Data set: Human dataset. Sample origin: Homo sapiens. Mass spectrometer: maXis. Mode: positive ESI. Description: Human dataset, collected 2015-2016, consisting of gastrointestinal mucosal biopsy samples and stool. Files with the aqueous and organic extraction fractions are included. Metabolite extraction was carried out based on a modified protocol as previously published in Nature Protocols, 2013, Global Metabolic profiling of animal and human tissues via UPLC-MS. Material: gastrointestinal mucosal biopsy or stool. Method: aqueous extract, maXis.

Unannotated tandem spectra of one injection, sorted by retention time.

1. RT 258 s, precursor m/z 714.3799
Ion m/z	abundance (%)
120.0763	27.0
129.0970	94.7
147.1077	19.6
157.0904	95.5
167.0744	58.3
173.1200	44.7
183.1078	18.2
185.0851	99.4
186.0878	35.1
187.0963	20.3
198.0809	37.4
201.1147	42.6
215.1299	24.5
216.0863	21.5
228.1246	17.4
228.1615	30.2
240.1252	32.6
258.1335	24.5
270.1736	22.3
276.1438	59.2
280.1554	43.4
298.1633	69.9
300.1440	23.2
311.1626	19.2
316.1396	44.7
329.1700	28.9
387.1712	25.2
398.2280	17.6
404.2337	41.7
405.2427	19.9
497.2201	25.2
503.2973	20.1
591.3251	19.5
687.4174	24.5
705.3589	17.8
714.3827	100.0

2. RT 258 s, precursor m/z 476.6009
Ion m/z	abundance (%)
129.0998	100.0
130.0845	10.2
130.1020	9.7
147.1107	24.1
155.1143	9.7
157.0945	43.1
157.1307	14.4
159.0738	14.3
167.0789	28.4
171.0725	8.3
173.1250	63.1
174.1285	11.2
185.0887	74.9
185.1243	11.4
187.0683	15.6
188.0972	8.5
195.1085	13.0
198.0847	17.3
201.1192	15.7
216.0925	13.0
228.1654	20.1
229.1139	15.9
240.1299	18.7
242.1448	12.4
258.1406	39.9
259.1433	11.0
276.1507	28.8
280.1607	23.1
286.1349	8.3
298.1707	17.8
300.1497	16.2
315.1948	12.0
316.1456	9.4
329.1734	10.1
404.2431	33.2
426.2256	16.0

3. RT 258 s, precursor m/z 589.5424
Ion m/z	abundance (%)
104.0500	5.1
119.0468	10.2
120.0782	5.2
129.0993	38.6
133.0288	4.7
136.0733	100.0
137.0767	11.6
147.0416	5.5
150.0562	11.1
159.1098	33.1
167.0776	4.8
169.0944	7.3
178.0834	9.1
184.1051	4.5
186.1208	6.3
187.1039	9.0
195.0725	6.7
200.1344	5.6
201.1214	4.3
208.1036	7.8
209.0874	7.2
212.0986	8.3
216.1315	7.6
223.1035	21.8
226.1164	7.9
230.0451	4.9
233.0874	7.9
243.1414	4.3
247.0705	7.6
251.0982	11.1
264.0958	7.0
309.1137	4.6
323.1631	6.4
332.1538	5.5
340.1947	9.1
439.2603	4.3

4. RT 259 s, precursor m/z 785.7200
Ion m/z	abundance (%)
129.1011	44.4
136.0727	100.0
150.0541	12.4
159.1100	13.2
178.0855	11.1
186.0822	18.8
186.1206	21.9
187.0661	16.6
187.1051	15.5
195.0723	13.9
201.1196	11.4
212.0987	22.8
214.1139	28.5
216.1290	20.5
223.1045	45.3
224.1023	20.5
226.1134	24.5
228.1319	12.4
230.0407	14.2
233.0891	23.5
243.1409	17.0
247.0699	28.1
251.0979	58.5
252.1016	13.4
258.1399	11.2
264.0958	37.2
323.1627	22.2
332.1520	37.5
333.1561	11.2
340.1895	23.0
439.2606	11.6
455.2467	11.3
555.2900	10.8
560.3040	11.7
747.3612	15.2
785.7233	44.3

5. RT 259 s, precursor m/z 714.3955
Ion m/z	abundance (%)
120.0801	58.3
129.1003	100.0
136.0729	43.4
141.0657	32.6
147.1109	23.4
157.0946	28.6
167.0791	66.8
169.0929	27.0
171.1436	24.7
173.0699	25.1
173.1250	39.4
175.0847	23.2
184.1416	24.5
185.0893	53.5
199.1058	32.6
201.1176	34.6
207.1169	26.8
214.1175	22.6
238.1098	23.4
242.1406	29.5
244.1572	32.4
276.1505	47.5
280.1641	25.9
284.1175	24.7
298.1703	33.4
329.1798	29.2
337.1623	29.9
344.1202	23.7
357.2010	25.3
404.2462	38.4
405.2467	22.8
427.1826	24.5
443.1849	23.9
499.2086	26.1
571.2972	23.9
714.3958	52.1

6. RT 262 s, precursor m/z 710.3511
Ion m/z	abundance (%)
110.0708	31.9
120.0792	38.7
129.1013	94.4
130.0479	27.0
131.1189	36.7
136.0751	31.1
148.0591	60.5
152.1059	20.5
169.1298	37.2
171.1127	28.4
173.1281	26.8
181.0598	21.3
181.0965	20.2
183.1496	41.0
185.0911	41.2
197.1265	25.5
201.1243	46.6
204.0830	34.9
211.1076	21.0
212.1007	22.1
213.0861	41.7
225.1224	51.8
231.0949	24.3
242.1472	92.1
244.0936	28.1
249.1060	100.0
257.1298	21.0
265.1176	23.3
272.1479	21.2
311.1670	22.5
326.1218	21.8
370.2038	29.9
438.2783	28.1
502.2813	20.7
637.3495	19.7
702.3480	21.7

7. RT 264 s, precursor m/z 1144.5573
Ion m/z	abundance (%)
129.0994	41.7
130.0468	20.5
136.0739	17.0
155.0812	18.9
189.0855	23.2
217.0811	89.7
218.0833	23.3
218.1495	31.9
226.1548	27.3
227.1008	100.0
243.1321	38.9
254.1493	20.3
324.1606	24.3
330.1667	85.9
331.1704	24.6
346.1226	21.1
353.2154	20.9
431.2092	44.0
443.1725	20.6
453.1989	65.9
454.1980	38.9
459.2060	93.7
460.2115	40.9
469.2274	20.9
581.3286	17.5
636.3439	31.9
636.8450	50.0
637.3475	20.3
685.3001	32.2
686.3013	26.2
700.8593	19.0
911.3821	21.7
916.9200	17.3
927.0312	24.0
991.4962	19.7
992.4718	19.5

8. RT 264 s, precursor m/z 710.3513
Ion m/z	abundance (%)
101.0712	23.7
115.0899	36.2
120.0786	35.2
129.1005	100.0
136.0756	75.3
148.0593	24.3
155.0840	22.3
157.0975	41.9
159.0791	23.1
167.0817	30.2
169.1293	24.5
171.1105	31.6
183.1468	38.1
185.0921	56.1
185.1654	25.1
188.1470	21.7
201.1288	27.9
212.1036	42.7
213.0857	23.7
215.0457	26.1
226.1537	32.0
229.1115	23.3
231.0973	22.7
244.0920	22.7
268.1618	35.6
276.1687	36.6
277.1169	27.3
284.1257	25.1
370.2115	22.3
395.2390	24.1
398.2322	21.1
469.7655	22.9
475.2297	20.8
477.2122	22.3
482.7519	22.7
586.2921	23.1

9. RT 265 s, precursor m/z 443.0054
Ion m/z	abundance (%)
104.0521	22.8
110.0688	16.0
120.0792	20.2
127.0857	23.1
129.1022	63.4
130.0876	11.5
141.1017	24.2
143.0809	92.8
147.1118	13.0
155.0811	33.6
156.1000	14.9
173.1255	30.7
183.1110	60.0
183.1477	11.4
185.0919	42.7
191.0813	19.0
201.1224	100.0
202.1278	16.8
213.0860	69.6
219.0822	12.7
226.1531	52.2
227.1570	12.8
228.1324	18.8
229.1178	32.1
230.1169	9.8
246.1797	13.7
256.1625	12.0
265.1652	13.3
280.1635	15.8
283.1745	25.4
314.1511	13.3
325.2243	14.0
343.1645	15.9
382.2454	16.6
411.2715	15.1
441.1975	14.2

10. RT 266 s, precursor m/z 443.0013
Ion m/z	abundance (%)
104.0510	13.6
110.0689	6.7
127.0849	15.6
129.0996	53.4
130.0835	17.2
141.1001	15.0
143.0791	34.2
147.1113	15.3
155.0771	11.1
155.1167	7.6
156.1009	11.2
159.0870	12.0
173.1270	21.9
183.1096	28.5
185.0881	21.8
191.0820	14.1
200.1371	11.3
201.1202	100.0
202.1223	10.3
209.1004	6.2
213.0841	50.5
226.1511	34.0
229.1140	24.0
244.1608	14.0
246.1759	8.1
256.1657	6.2
265.1583	7.8
280.1589	8.4
283.1725	25.6
314.1491	7.8
325.2233	13.1
326.1631	6.9
343.1579	8.5
344.1369	11.5
382.2372	13.8
441.1902	13.9

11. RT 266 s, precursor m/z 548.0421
Ion m/z	abundance (%)
110.0695	100.0
120.0794	90.5
121.0820	18.7
128.1042	22.0
129.0999	49.8
130.0848	19.4
141.1004	30.9
147.1119	17.4
169.0938	54.9
173.1254	46.9
181.1049	23.7
187.1403	48.3
199.1045	15.3
201.1215	32.6
209.0987	54.3
215.1357	29.7
223.1514	32.8
251.1461	31.5
262.1335	32.1
268.1647	22.0
280.1358	45.7
281.1433	16.6
286.1737	18.3
296.1327	15.5
296.1936	15.0
298.1352	37.6
299.1363	18.1
365.2207	24.5
393.2181	39.7
462.2483	17.6
469.2487	23.4
476.2478	16.5
506.3040	18.6
524.2355	16.3
528.2330	19.7
533.2849	21.9

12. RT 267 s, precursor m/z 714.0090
Ion m/z	abundance (%)
120.0788	100.0
121.0824	7.7
129.0997	26.6
136.0721	10.9
183.1091	9.1
185.0912	9.6
186.0887	9.5
189.0841	7.5
201.1193	9.9
207.1105	33.1
213.0844	29.1
226.1517	59.8
235.1059	13.0
246.1768	13.8
249.1200	68.4
250.1235	12.4
277.1140	47.1
278.1180	14.5
284.1200	32.3
286.1320	8.7
306.1416	7.6
314.1273	8.3
320.1178	22.4
325.2164	9.6
346.1342	18.1
355.1568	10.2
355.1918	7.3
364.1457	15.8
383.1831	12.7
407.1516	12.7
433.1989	8.9
471.3211	27.6
472.3240	7.8
496.2767	11.1
578.8053	9.2
642.3831	19.3

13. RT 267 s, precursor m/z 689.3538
Ion m/z	abundance (%)
104.0491	20.8
110.0679	45.1
120.0788	32.3
129.1002	100.0
136.0745	29.2
141.0977	21.8
155.0784	28.4
156.0764	21.0
157.0904	24.9
160.0692	20.4
171.1114	20.0
173.0881	24.1
173.1252	24.5
183.1109	35.4
183.1490	21.0
185.0879	28.8
187.0667	22.6
201.1196	23.0
203.0887	23.9
217.0756	29.8
226.1155	27.1
227.0982	42.6
230.1447	20.4
270.1381	20.2
271.1332	22.6
314.1761	20.6
324.1266	26.9
372.1859	23.9
378.2203	20.8
400.1877	21.8
441.2209	20.4
457.9654	32.1
539.9919	28.4
602.0156	38.7
622.0084	20.2
634.3207	42.6

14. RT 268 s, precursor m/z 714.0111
Ion m/z	abundance (%)
102.0520	9.3
120.0786	100.0
121.0817	7.8
129.1000	19.5
147.1098	13.6
171.0756	10.4
183.1096	9.3
185.0889	12.7
199.0672	8.5
201.1200	7.6
207.1095	36.1
208.1114	7.1
213.0832	42.8
217.0784	8.6
226.1510	47.7
235.1034	20.9
246.1766	12.2
249.1187	86.5
277.1133	53.7
278.1176	7.2
284.1201	32.9
286.1362	7.3
303.1051	8.3
320.1187	20.7
325.2188	14.0
346.1334	16.4
355.1512	8.5
364.1440	25.2
383.1861	8.7
407.1466	14.4
471.3220	31.8
472.3246	8.1
502.2205	8.0
578.3073	7.0
578.8071	8.5
642.3839	15.3

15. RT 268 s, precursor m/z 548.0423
Ion m/z	abundance (%)
110.0694	100.0
111.0717	16.3
120.0792	61.8
128.1040	17.4
129.1006	30.1
130.0853	12.1
138.0887	12.8
141.0998	34.6
147.1108	17.0
169.0948	48.5
173.1257	45.3
181.1047	33.8
187.1416	31.1
201.1192	17.9
209.1000	45.2
215.1349	27.4
223.1519	17.0
237.1299	15.1
249.1182	16.6
251.1455	16.3
262.1335	26.9
280.1361	40.7
286.1697	12.7
298.1340	26.6
308.1671	20.9
320.1573	15.0
322.1810	13.8
365.2230	15.0
393.2176	40.8
462.2482	14.2
469.2486	11.7
476.2505	12.6
478.3043	13.4
494.2608	16.6
506.2976	11.7
533.2866	20.2

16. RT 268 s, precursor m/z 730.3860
Ion m/z	abundance (%)
102.0528	28.5
110.0688	100.0
120.0787	58.4
129.0994	62.6
141.1009	35.5
147.1123	41.4
169.0933	51.6
173.1262	62.8
183.1105	31.0
201.0836	26.5
201.1190	64.0
209.0992	72.4
215.1342	47.4
223.1490	29.5
226.1193	26.1
237.1282	26.5
262.1361	38.9
278.1182	29.3
280.1359	63.7
296.1908	31.5
322.1804	32.2
336.1592	57.5
365.2156	27.6
375.2167	29.3
393.2183	48.8
456.2703	30.5
469.2509	91.5
469.7513	45.2
476.2501	29.8
502.2806	26.5
519.7664	27.5
533.2839	40.9
565.3412	37.2
670.3429	41.9
671.3366	31.5
706.4137	79.9

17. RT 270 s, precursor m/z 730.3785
Ion m/z	abundance (%)
110.0687	94.5
120.0753	100.0
129.0981	46.3
130.0587	25.1
141.0607	23.0
141.0966	26.0
156.0723	27.5
169.0924	30.2
171.1071	31.5
173.1227	42.9
185.1224	27.3
185.1581	25.8
187.1010	23.9
201.1191	42.1
213.0824	37.6
223.1455	31.5
224.1477	24.3
226.1101	30.4
226.1412	23.9
258.1415	23.7
270.1749	35.9
280.1317	46.9
296.1303	30.9
296.1876	26.0
376.7088	22.8
411.2499	25.4
434.1631	24.7
445.2350	23.3
470.2627	25.8
472.2779	26.0
494.2588	24.1
499.2445	23.7
506.2960	29.6
533.2767	25.1
593.3218	46.7
706.3993	28.3

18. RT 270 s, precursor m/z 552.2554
Ion m/z	abundance (%)
102.0517	19.5
104.0507	27.0
110.0693	54.9
120.0765	59.7
129.0982	100.0
136.0695	18.5
141.0596	28.0
155.0757	24.2
166.0774	18.6
167.0738	40.3
180.1080	21.0
187.1010	23.9
195.1082	21.2
197.1230	21.5
201.1197	32.0
203.0574	23.9
205.0914	19.2
208.1020	18.5
209.0962	19.3
212.0977	18.6
213.0795	21.9
215.0943	22.5
215.1308	24.4
216.1272	32.7
226.1118	34.6
231.0560	46.3
240.1245	23.0
253.0567	24.1
324.1313	34.1
330.1213	34.4
331.1319	25.1
332.2047	19.8
371.1776	17.8
411.2534	17.8
428.2358	18.1
447.2265	24.1

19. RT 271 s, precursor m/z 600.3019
Ion m/z	abundance (%)
110.0655	39.3
120.0736	100.0
129.0954	98.5
130.0786	13.8
130.0971	14.4
136.0673	16.3
147.1046	29.4
155.0719	22.6
157.1251	11.8
166.0546	10.7
171.1037	22.7
173.1195	18.3
177.0919	10.8
181.0954	20.7
183.1393	38.8
185.1533	25.2
191.1097	21.7
199.0967	11.2
201.1107	19.7
207.1015	21.6
209.0896	21.0
210.1501	19.3
211.1328	13.1
213.0742	17.9
223.1451	24.7
226.1059	12.7
230.0614	14.4
240.1239	10.9
242.1346	24.1
251.1379	26.5
270.1659	18.6
322.1673	11.6
348.1516	12.4
370.1953	16.4
374.2245	11.6
489.2392	13.8

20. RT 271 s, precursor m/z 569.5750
Ion m/z	abundance (%)
101.0659	13.5
110.0652	75.5
111.0684	9.6
120.0750	37.3
129.0941	17.4
136.0678	46.8
159.0668	10.0
166.0509	8.9
174.0821	13.6
183.1021	12.5
192.0905	18.0
193.0910	11.0
194.0882	8.1
195.0804	14.0
201.1104	8.6
207.1122	15.6
219.1004	9.1
225.0878	10.6
231.0969	8.0
235.1057	25.6
236.1105	9.4
237.1088	100.0
238.1129	35.1
257.1228	10.7
265.1051	14.9
276.1577	7.9
283.1243	9.1
285.1176	13.9
286.1213	8.1
360.6531	7.8
382.1643	11.1
441.1727	9.7
490.2055	10.0
497.1858	8.5
499.1974	8.5
540.7233	8.7

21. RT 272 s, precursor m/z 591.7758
Ion m/z	abundance (%)
102.0495	22.5
110.0652	44.8
120.0739	70.0
129.0948	84.1
136.0637	45.5
167.0722	23.8
169.0870	22.3
171.1026	25.8
173.1192	56.6
175.1086	36.1
185.0825	44.8
187.0962	41.8
197.1176	35.0
201.1116	100.0
202.0701	23.6
211.1381	24.5
212.1298	29.6
213.0758	60.3
217.0680	26.0
223.1465	22.3
226.1453	34.5
227.0899	29.0
228.1236	27.2
229.1042	54.3
242.1350	32.4
258.0932	24.5
283.1605	24.0
298.1073	27.1
316.1272	22.3
326.1513	28.5
342.1218	32.0
367.1881	25.1
398.2171	23.8
413.1773	22.3
414.1431	24.0
513.1839	26.6

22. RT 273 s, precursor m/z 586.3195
Ion m/z	abundance (%)
101.0679	16.1
104.0497	14.3
110.0700	15.4
120.0772	22.8
129.0977	91.5
147.1097	22.6
156.0977	14.5
157.0919	51.1
159.0715	17.3
167.0770	29.5
173.1220	65.1
174.1257	15.3
183.1068	39.8
185.0860	60.4
186.0872	13.5
201.1164	100.0
204.1283	25.8
211.1030	17.1
226.1468	13.7
229.1105	60.7
240.1247	24.0
242.1426	18.6
246.1750	13.6
298.1160	16.7
298.1628	17.7
300.1454	19.3
312.1456	15.4
315.1576	22.0
316.1396	27.7
329.1736	13.9
332.1829	15.0
343.1453	13.7
360.1451	20.4
387.1746	14.7
427.1692	18.9
513.2450	15.2

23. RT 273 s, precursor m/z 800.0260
Ion m/z	abundance (%)
120.0747	27.6
121.0687	17.1
129.0982	56.9
136.0715	21.4
143.0737	19.5
159.0854	18.1
166.0797	17.7
169.1303	16.0
171.1412	19.9
173.1212	22.2
185.1583	100.0
187.1030	24.6
189.0860	18.9
201.1175	17.1
213.1525	37.3
226.1144	16.9
232.1049	16.8
237.1259	21.0
240.1256	22.8
242.1742	16.3
244.0879	20.7
287.0847	16.5
298.1661	19.2
301.1346	17.4
327.1172	21.3
330.1622	16.5
402.1462	27.5
428.1776	21.3
496.1865	19.0
496.2764	17.1
521.2747	19.0
572.3088	17.2
589.3260	19.3
660.3600	22.5
708.8289	21.1
735.3349	16.3

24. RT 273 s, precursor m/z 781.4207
Ion m/z	abundance (%)
110.0672	19.9
120.0782	23.3
129.0982	67.2
138.0886	17.2
159.0710	24.5
159.0862	18.3
173.0859	19.0
173.1215	23.2
183.1083	17.7
183.1445	16.4
185.0874	26.7
187.0656	15.9
195.0874	16.1
195.1072	19.6
201.0797	17.0
201.1174	100.0
202.0787	23.9
212.1037	24.4
213.0814	18.0
227.0974	17.4
228.1281	25.5
228.1671	16.5
229.1105	51.0
243.1223	16.2
244.1236	19.1
300.1483	21.0
323.1183	18.8
333.1905	17.7
342.1613	17.4
425.1607	16.5
427.1704	24.9
427.2124	21.4
444.1967	21.9
661.3740	20.7
713.3432	18.0
747.3323	19.4

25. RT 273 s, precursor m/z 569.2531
Ion m/z	abundance (%)
101.0706	31.9
110.0692	21.4
119.0463	21.6
120.0774	45.9
124.0884	23.0
129.0985	51.3
136.0698	42.4
137.0727	22.6
143.1137	22.8
155.0758	25.3
155.1138	24.4
159.0892	59.2
173.0524	23.8
192.0964	22.6
197.1223	24.4
199.1723	26.3
200.1296	24.0
207.1141	35.8
212.1043	21.8
213.0819	20.4
215.0880	31.7
216.0927	24.8
226.1089	31.7
226.1465	26.1
227.0888	21.4
228.1260	29.1
235.1103	29.1
237.1155	100.0
238.1185	29.1
257.1316	23.6
265.1118	21.4
285.1259	38.4
296.1988	20.8
300.1454	25.0
318.1785	25.1
544.2595	21.8

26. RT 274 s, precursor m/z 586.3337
Ion m/z	abundance (%)
101.0731	27.8
104.0526	46.0
119.0500	19.3
120.0801	57.3
129.1019	91.3
130.0849	26.4
136.0741	27.0
157.0967	46.3
159.0785	20.9
167.0773	27.8
173.1283	64.1
183.1125	28.3
183.1485	39.6
185.0906	31.0
185.1281	31.3
187.0688	19.4
187.1090	19.6
199.1072	19.9
201.1223	100.0
202.1242	27.5
212.1001	22.2
213.1586	23.9
216.0994	23.7
226.1501	22.7
229.1183	27.2
240.1337	40.5
246.1842	20.3
298.1724	22.7
300.1548	19.1
315.1653	31.3
316.1462	28.0
357.2114	30.6
369.1730	19.6
386.1971	23.4
427.1784	25.2
472.2767	22.4

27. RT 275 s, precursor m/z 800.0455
Ion m/z	abundance (%)
102.0554	41.7
110.0682	100.0
129.0995	86.3
141.0993	31.0
147.0739	26.2
174.1242	27.3
183.1462	26.0
185.1638	36.0
187.1112	27.8
198.0896	24.4
201.1198	40.7
213.1605	40.4
215.1382	39.4
225.0986	32.8
226.1177	33.1
227.1053	27.6
229.1190	43.3
243.1466	28.3
244.0972	49.1
256.1275	26.8
267.1201	28.9
270.1768	28.6
329.1815	27.3
330.1205	25.7
384.1912	24.9
385.1268	25.5
411.2189	28.1
415.1854	26.0
415.2271	28.9
428.1886	30.4
429.2010	26.8
494.2150	28.3
500.2831	27.3
552.2964	29.1
602.0191	26.0
622.0255	24.9

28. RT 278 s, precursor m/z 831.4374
Ion m/z	abundance (%)
110.0705	29.2
120.0799	37.3
129.1011	100.0
136.0734	32.1
138.0605	19.1
169.0962	31.9
173.1264	22.9
183.1117	18.9
195.1054	22.6
197.1573	22.8
199.1050	24.7
201.1218	21.4
215.1387	20.7
227.1020	26.8
238.1239	24.9
241.0803	22.8
244.1642	63.9
245.0750	19.9
250.1599	18.5
258.1070	19.7
258.1494	18.0
272.1330	25.0
295.1441	19.3
303.1348	18.4
312.1474	21.4
357.1700	18.9
373.2168	22.8
387.1506	20.5
387.2263	17.8
424.2162	18.5
525.2765	19.5
622.0388	26.8
731.3790	76.5
731.8822	79.7
732.8651	18.5
802.3903	18.0

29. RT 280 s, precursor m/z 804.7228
Ion m/z	abundance (%)
120.0784	23.6
129.1010	54.7
130.1057	23.4
136.0732	36.8
169.0952	24.2
169.1313	30.4
172.0720	23.1
173.0932	28.5
173.1265	31.4
181.0923	21.7
183.1132	21.7
185.0984	27.1
185.1652	100.0
186.1705	28.1
199.0692	22.5
201.1251	23.8
211.1406	25.0
213.1611	79.7
228.1358	24.8
229.1147	41.7
230.1185	23.1
230.1533	27.1
256.1275	22.7
266.1437	24.2
348.1677	27.7
366.1839	22.5
395.2009	25.2
456.2712	23.6
491.2390	26.4
543.3108	27.9
544.3187	24.0
589.3436	26.4
600.3289	24.6
648.1987	22.3
660.3791	57.2
775.3963	22.3

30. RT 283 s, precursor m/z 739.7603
Ion m/z	abundance (%)
102.0546	25.4
103.0532	24.6
110.0703	25.1
120.0783	38.5
129.1018	62.7
130.0694	24.6
136.0740	34.4
141.0987	24.9
143.1155	31.7
155.0795	41.5
159.0898	38.8
169.0589	34.6
169.0932	28.8
169.1321	33.2
173.1267	46.1
185.0960	25.9
185.1621	31.0
187.1040	27.3
195.1096	39.0
199.1814	24.1
207.1177	25.1
213.0844	36.1
215.1374	28.5
217.1359	36.1
226.1165	24.9
226.1553	25.9
227.0987	34.6
230.1171	25.4
239.0926	23.9
256.1618	45.4
381.1791	25.1
455.2781	25.9
568.3444	100.0
569.3419	29.3
572.2673	24.4
668.4312	26.8

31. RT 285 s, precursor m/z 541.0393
Ion m/z	abundance (%)
101.0687	17.6
104.0524	31.8
120.0806	18.5
129.1018	100.0
157.0970	29.7
167.0822	16.0
173.1261	63.1
174.1338	13.2
181.0576	21.0
185.0909	16.1
187.0720	20.7
201.0689	19.6
201.1212	22.7
209.0915	13.5
226.1165	25.4
228.1693	16.2
229.1178	30.2
240.1319	30.8
241.1209	14.9
243.1413	23.3
246.0878	14.4
258.1443	58.1
276.1539	22.2
294.1398	14.6
298.1471	13.5
298.1729	15.4
300.1541	24.6
316.1471	20.1
329.1785	16.9
354.1758	15.3
357.2150	25.2
387.1853	14.5
404.2458	20.3
500.2764	13.7
503.2256	30.1
503.3161	30.7

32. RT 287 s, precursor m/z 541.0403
Ion m/z	abundance (%)
104.0519	38.0
129.1017	100.0
136.0759	19.5
139.0861	23.5
155.0784	22.7
157.0975	44.5
167.0819	17.3
173.1265	81.9
174.1294	22.8
181.0591	18.7
185.0920	66.5
195.1118	20.0
201.1215	39.3
226.1196	32.2
228.1682	22.7
240.1324	37.1
242.1455	18.3
246.0928	18.0
258.1438	39.8
276.1557	26.6
280.1622	25.8
311.1653	17.3
312.1520	27.6
354.1801	23.6
374.1856	20.1
387.1855	17.2
404.2495	24.2
405.2543	17.2
471.2516	19.7
486.2006	24.7
497.2298	20.8
500.2724	22.2
503.2268	27.7
503.3120	23.3
538.2897	68.0
538.7979	24.4

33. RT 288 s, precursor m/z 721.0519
Ion m/z	abundance (%)
110.0714	24.1
120.0817	32.3
129.1023	100.0
136.0740	27.4
155.0784	29.8
169.0976	34.0
172.1128	22.6
173.0902	39.4
181.0945	27.5
183.1151	23.6
185.0909	59.4
188.1122	24.5
199.1076	23.4
201.1213	37.7
211.1414	27.5
213.0902	23.8
216.0947	23.2
217.1319	25.5
226.1183	30.9
226.1544	27.5
228.1325	24.7
228.1715	24.1
229.1154	33.0
240.1361	22.8
256.1316	23.2
258.1437	31.9
295.1353	24.0
300.1524	27.0
387.1831	25.7
404.2509	35.5
415.2238	23.2
471.2256	30.6
486.2006	26.2
503.3159	27.0
585.3090	23.2
603.2902	24.9

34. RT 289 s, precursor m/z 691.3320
Ion m/z	abundance (%)
110.0698	29.5
120.0797	46.9
129.1021	46.4
130.0677	37.0
132.0767	20.1
136.0721	20.4
155.0810	14.9
159.0914	100.0
170.0581	33.8
171.1107	14.9
173.0919	18.5
183.1112	16.0
185.0901	19.0
187.1067	54.5
199.1063	17.5
201.1225	22.6
211.1414	13.9
215.0997	28.4
216.1015	16.3
217.1015	15.9
226.1187	22.5
229.0924	18.1
235.1121	34.8
239.1186	14.9
244.1115	15.6
261.1391	17.6
263.1048	20.9
274.1255	15.0
289.1325	21.3
306.1578	36.8
330.1270	22.7
330.2017	19.6
414.1417	17.9
540.0007	23.0
602.0234	14.5
603.0164	18.3

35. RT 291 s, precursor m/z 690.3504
Ion m/z	abundance (%)
120.0800	100.0
127.0865	30.3
129.1036	65.5
143.0816	48.0
143.1175	33.4
147.0775	29.8
157.0982	29.8
159.0908	78.9
167.0896	35.0
169.0564	29.5
173.0966	28.2
173.1251	36.8
175.1166	30.5
181.0986	44.4
185.1125	28.7
199.1057	47.8
201.1222	40.2
211.1431	29.2
213.0850	30.5
215.1004	37.6
215.1360	29.2
226.1183	36.3
227.1028	39.7
229.1137	49.1
238.1297	32.4
240.0958	37.1
243.1318	36.0
269.1660	36.3
292.1637	30.0
316.1358	47.5
330.1998	46.5
334.1481	29.2
358.1691	32.1
539.9999	44.7
602.0164	93.5
635.3090	33.7

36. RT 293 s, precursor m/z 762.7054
Ion m/z	abundance (%)
110.0709	21.7
120.0790	100.0
129.1030	77.2
130.0627	21.7
136.0759	40.0
143.0814	43.5
159.0849	20.0
167.0767	18.9
169.1307	26.7
171.1108	27.4
173.1298	25.9
185.0904	19.1
186.1199	19.4
189.0910	20.9
199.0678	22.6
199.1055	24.3
214.0900	29.2
215.1373	29.8
226.1552	35.4
227.0642	19.1
243.1342	19.1
267.1497	55.8
270.1494	23.9
274.1206	20.4
279.0971	28.0
315.1622	19.3
329.1327	22.8
335.2230	20.2
395.2146	22.6
427.1713	19.6
441.2141	20.2
454.2453	22.4
471.3230	20.2
472.3291	35.5
640.2764	20.9
677.9698	36.7

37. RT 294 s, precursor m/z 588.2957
Ion m/z	abundance (%)
101.0718	6.1
110.0704	29.5
120.0804	100.0
121.0838	10.6
129.1021	26.8
141.1006	5.5
159.0765	8.3
166.0857	15.0
178.1345	8.6
185.0914	5.2
186.1229	6.4
191.1156	7.8
201.1232	6.3
203.0631	6.9
207.1127	9.3
209.1009	12.2
213.0869	6.7
217.0966	5.3
223.1515	7.2
229.1143	7.0
230.0747	5.9
235.1051	5.7
237.1317	5.9
249.1240	7.2
251.1497	16.2
260.0876	11.9
267.1328	9.9
306.1462	5.7
322.1858	7.4
343.1578	6.8
345.1777	5.6
366.1765	6.7
438.2254	5.8
452.2525	9.9
494.2342	8.3
553.2721	8.8

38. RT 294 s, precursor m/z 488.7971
Ion m/z	abundance (%)
103.0532	10.7
120.0791	17.4
124.1119	14.2
129.1010	72.2
130.1042	14.7
132.0969	16.5
136.0752	52.6
157.0974	18.3
169.1325	99.5
170.1371	11.1
172.1167	15.7
181.1347	22.2
183.1480	94.4
197.1322	16.9
210.1572	30.4
211.1449	71.4
217.1355	100.0
218.1351	11.0
222.0931	22.9
245.1301	16.5
245.1883	14.4
256.1650	11.7
267.1145	53.1
292.1642	47.2
310.2137	14.6
325.2224	11.5
342.2398	43.9
353.2155	18.1
372.1926	11.2
373.2153	14.0
374.2277	11.5
383.2702	10.6
391.2299	31.1
408.2068	14.4
419.2206	12.1
424.2286	11.8

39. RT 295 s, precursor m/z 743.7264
Ion m/z	abundance (%)
129.1017	97.9
131.0799	52.0
141.0999	40.9
145.0974	22.3
159.0760	73.1
173.0903	72.5
175.1161	23.7
185.0894	23.7
186.1234	71.8
201.1222	60.8
213.0801	27.2
226.1550	37.4
232.1398	41.1
233.1409	25.2
244.1609	24.0
245.0775	32.0
254.1475	38.9
258.1057	25.7
258.1430	46.6
272.1606	34.9
295.1431	28.1
297.1505	30.5
313.1493	41.1
329.1778	29.8
341.1823	28.1
359.1932	43.7
372.1965	32.3
412.2154	41.5
416.2628	44.2
430.2279	33.8
431.2292	35.8
525.3052	26.6
543.3053	31.4
602.3227	30.9
659.3416	100.0
660.3489	54.2

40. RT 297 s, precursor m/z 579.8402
Ion m/z	abundance (%)
101.0697	48.9
102.0565	60.7
110.0705	55.2
111.0711	43.7
120.0823	65.6
129.1021	91.8
130.0824	45.9
133.0850	72.2
144.0768	55.6
155.1185	36.7
159.0916	34.8
159.1137	61.5
177.1102	89.6
183.1114	49.3
185.1641	54.1
187.1057	48.9
188.1034	45.6
191.0813	34.4
197.0941	34.4
200.1384	100.0
201.1196	61.5
213.0861	54.4
217.0977	32.6
217.1355	56.7
218.1496	58.9
226.1007	39.6
226.1584	53.3
227.1059	42.2
245.1293	34.8
284.1223	41.8
312.1476	56.3
313.1544	32.2
354.1585	35.5
382.2436	40.0
405.2283	40.4
557.3128	43.0
